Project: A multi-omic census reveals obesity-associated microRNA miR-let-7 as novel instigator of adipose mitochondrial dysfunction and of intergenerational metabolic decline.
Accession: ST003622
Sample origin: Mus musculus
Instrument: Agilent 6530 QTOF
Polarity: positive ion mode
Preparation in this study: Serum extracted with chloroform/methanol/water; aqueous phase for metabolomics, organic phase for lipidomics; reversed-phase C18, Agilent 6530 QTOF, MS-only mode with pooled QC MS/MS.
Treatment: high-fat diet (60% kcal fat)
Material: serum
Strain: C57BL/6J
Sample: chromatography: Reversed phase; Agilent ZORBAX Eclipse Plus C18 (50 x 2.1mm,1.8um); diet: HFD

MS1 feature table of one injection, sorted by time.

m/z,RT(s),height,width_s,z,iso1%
346.131,572,1.0e3,5,-,-
138.979,572,7.6e2,8,-,-
417.297,572,7.1e2,2,-,-
69.995,573,3.8e3,9,-,-
70.992,573,1.4e3,8,-,-
354.930,573,7.0e2,5,-,-
524.370,573,9.8e2,6,-,-
90.937,573,6.9e2,8,-,-
291.890,573,4.0e3,4,-,-
471.280,573,6.7e2,6,-,-
293.887,573,2.9e3,4,-,-
60.045,573,1.9e3,16,-,-
250.863,573,1.2e3,4,-,-
332.911,573,9.8e2,3,-,-
252.860,573,8.8e2,4,-,-
274.908,573,7.7e2,3,-,-
257.938,574,1.2e3,4,-,-
503.264,574,9.8e2,3,-,-
128.019,574,9.3e2,7,-,-
334.911,574,8.1e2,5,-,-
346.135,574,6.9e2,2,-,-
292.889,574,8.3e2,4,-,-
201.974,574,7.7e2,3,-,-
151.035,574,2.7e3,7,-,-
118.086,574,1.2e3,11,-,-
185.132,574,1.2e3,2,-,-
295.884,574,1.1e3,4,-,-
259.936,574,6.9e2,4,-,-
152.945,575,6.9e2,4,-,-
87.936,575,6.7e2,8,-,-
273.918,575,3.0e3,5,-,-
90.585,575,1.3e3,5,-,-
334.914,575,7.1e2,2,-,-
110.009,575,2.8e3,5,-,-
232.892,575,1.6e3,5,-,-
275.914,575,1.4e3,4,-,-
114.069,575,1.0e3,5,-,-
152.035,575,9.0e2,5,-,-
187.086,575,7.5e2,3,-,-
223.989,576,2.7e3,12,-,-
332.913,576,1.1e3,2,-,-
239.969,576,7.5e2,5,-,-
290.894,576,7.3e2,3,-,-
270.920,576,7.2e2,3,-,-
61.008,576,4.0e3,8,-,-
214.916,576,1.6e3,4,-,-
112.015,576,9.4e2,4,-,-
144.056,576,8.2e2,4,-,-
126.986,576,1.2e3,5,-,-
169.046,576,9.2e2,6,-,-
419.850,576,8.5e2,4,-,-
459.272,576,8.1e2,2,-,-
142.983,577,1.7e3,2,-,-
289.890,577,2.3e3,7,-,-
255.944,577,1.6e3,5,-,-
121.169,577,9.2e2,6,-,-
129.979,577,8.8e2,5,-,-
152.948,577,6.9e2,3,-,-
140.962,577,3.0e3,10,-,-
181.989,577,1.5e3,8,-,-
133.973,578,1.1e3,7,-,-
195.994,578,2.5e3,20,-,-
181.991,578,1.8e3,3,-,-
248.865,578,8.5e2,5,-,-
286.897,578,8.3e2,4,-,-
230.890,579,2.6e3,8,-,-
145.971,579,1.6e3,3,-,-
153.955,579,8.9e2,6,-,-
190.980,579,9.2e2,8,-,-
376.818,579,9.1e2,4,-,-
82.023,579,8.8e2,7,-,-
110.017,580,1.6e3,2,-,-
89.009,580,1.0e3,9,-,-
417.850,580,8.9e2,5,-,-
149.952,580,1.6e3,9,-,-
137.966,580,7.8e2,6,-,-
95.972,580,9.5e2,2,-,-
285.894,581,1.4e3,7,-,-
295.884,581,8.3e2,2,-,-
295.882,581,9.1e2,6,-,-
89.609,581,7.8e2,4,-,-
112.955,581,6.8e2,2,-,-
98.967,581,1.5e3,7,-,-
185.990,581,6.7e2,3,-,-
328.916,582,1.6e3,5,-,-
89.613,582,7.6e2,5,-,-
68.994,582,3.3e3,18,-,-
151.950,582,1.0e3,6,-,-
201.979,582,7.8e2,3,-,-
186.976,583,2.4e3,4,-,-
88.510,583,2.2e3,15,-,-
272.907,583,8.4e2,3,-,-
209.949,583,7.0e2,4,-,-
56.943,583,1.7e3,16,-,-
100.156,583,7.0e2,3,-,-
288.896,583,1.6e3,5,-,-
137.964,583,7.2e2,6,-,-
139.964,584,4.1e3,16,-,-
180.990,584,2.5e3,17,-,-
109.946,584,2.0e3,19,-,-
153.965,584,7.4e2,2,-,-
154.968,584,2.5e3,16,-,-
159.968,584,2.0e3,11,-,-
259.891,584,1.1e3,4,-,-
183.989,584,3.3e3,10,-,-
100.936,584,1.4e3,4,-,-
90.009,585,3.1e3,21,-,-
304.894,585,1.1e3,5,-,-
178.991,585,8.1e2,11,-,-
279.863,585,9.4e2,4,-,-
320.886,585,7.7e2,3,-,-
277.862,586,2.7e3,3,-,-
279.856,586,1.2e3,3,-,-
133.927,586,3.4e3,3,-,-
90.903,586,1.7e3,3,-,-
308.859,586,1.1e3,2,-,-
121.171,586,1.1e3,6,-,-
170.961,586,1.1e3,3,-,-
133.969,586,9.4e2,4,-,-
118.909,586,9.0e2,3,-,-
181.987,586,8.4e2,2,-,-
318.886,586,1.7e3,3,1,28
90.906,586,1.0e3,3,-,-
106.085,587,8.8e2,5,-,-
328.912,587,8.4e2,2,-,-
111.019,587,6.9e2,9,-,-
142.053,588,2.5e3,2,-,-
108.962,588,2.4e3,14,-,-
241.884,588,1.9e3,3,-,-
282.911,588,1.3e3,5,-,-
201.978,588,1.2e3,2,-,-
98.967,588,1.2e3,7,-,-
304.896,588,1.0e3,5,-,-
299.909,588,8.7e2,8,-,-
304.891,589,1.1e3,4,-,-
289.892,589,9.3e2,3,-,-
67.935,589,8.2e2,12,-,-
223.991,589,1.5e3,7,-,-
100.932,589,1.1e3,4,-,-
156.966,589,9.3e2,12,-,-
181.990,589,8.5e2,9,-,-
140.991,589,8.0e2,10,-,-
153.979,589,7.5e2,3,-,-
150.988,590,7.6e2,8,-,-
288.891,590,1.1e3,4,-,-
201.983,590,7.3e2,3,-,-
159.966,590,1.9e3,4,-,-
285.895,590,1.1e3,8,-,-
133.971,590,8.6e2,3,-,-
295.882,590,6.9e2,6,-,-
149.987,591,3.2e3,18,-,-
142.055,591,2.1e3,2,-,-
140.965,591,1.5e3,2,-,-
186.974,591,2.0e3,5,-,-
183.988,591,2.2e3,9,-,-
259.890,591,7.1e2,4,-,-
255.940,591,6.9e2,3,-,-
140.962,592,1.4e3,5,-,-
100.156,592,7.7e2,8,-,-
137.966,592,7.5e2,5,-,-
328.913,593,8.8e2,6,-,-
151.033,593,8.4e2,10,-,-
131.929,593,7.5e2,4,-,-
186.974,594,1.7e3,3,-,-
147.980,594,6.8e2,7,-,-
110.018,594,1.2e3,3,-,-
171.993,595,1.1e3,6,-,-
149.952,595,1.0e3,7,-,-
924.014,595,1.0e3,15,-,-
100.933,595,8.5e2,8,-,-
263.078,596,6.7e2,4,-,-
100.157,597,6.7e2,3,-,-
106.085,598,8.6e2,6,-,-
127.458,598,1.2e3,11,-,-
179.992,599,9.9e2,4,-,-
924.020,599,7.1e2,4,-,-
